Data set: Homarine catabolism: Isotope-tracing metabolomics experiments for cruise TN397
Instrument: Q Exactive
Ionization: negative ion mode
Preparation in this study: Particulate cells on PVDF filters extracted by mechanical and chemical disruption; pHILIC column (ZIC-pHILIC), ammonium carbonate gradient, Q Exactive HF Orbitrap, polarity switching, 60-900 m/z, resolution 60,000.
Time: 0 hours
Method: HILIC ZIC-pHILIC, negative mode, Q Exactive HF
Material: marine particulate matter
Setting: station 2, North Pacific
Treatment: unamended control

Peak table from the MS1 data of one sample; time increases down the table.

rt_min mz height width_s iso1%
4.28 248.9008 4.4e4 7 -
4.31 154.0613 5.8e4 5 -
4.33 61.0011 3.6e5 5 -
4.34 115.0056 7.4e4 21 -
4.34 116.9334 6.8e4 36 -
4.34 199.0618 5.7e4 10 -
4.34 117.0547 4.8e4 16 -
4.36 156.0558 1.3e5 5 -
4.36 233.0666 9.7e4 11 -
4.36 239.1400 6.8e4 7 -
4.36 158.0351 6.1e4 14 -
4.36 103.0291 5.5e4 9 -
4.37 91.0389 5.6e4 10 -
4.39 78.9656 5.5e4 20 -
4.40 200.0572 5.9e4 29 -
4.40 129.0448 5.3e4 5 -
4.40 77.9684 5.2e4 12 -
4.40 229.0843 5.0e4 8 -
4.40 122.0543 5.0e4 10 -
4.42 61.0173 4.6e5 4 -
4.42 88.0393 5.4e4 5 -
4.42 113.0233 5.0e4 7 -
4.44 221.1545 6.0e4 19 -
4.44 107.0603 4.7e4 10 -
4.44 255.0998 4.5e4 6 -
4.45 76.9868 3.4e5 21 -
4.45 165.0774 1.6e5 22 -
4.45 72.0160 9.5e4 26 -
4.45 150.0300 7.9e4 16 -
4.45 119.0478 5.7e4 17 -
4.45 218.1044 5.4e4 6 -
4.45 134.0543 5.3e4 20 -
4.45 111.0077 4.8e4 11 -
4.47 117.0196 1.3e5 8 -
4.47 94.0035 1.2e5 6 -
4.47 191.0567 8.9e4 8 -
4.47 115.0502 8.8e4 39 -
4.47 230.1047 8.1e4 31 -
4.47 101.0345 7.8e4 56 -
4.47 154.0613 7.7e4 11 -
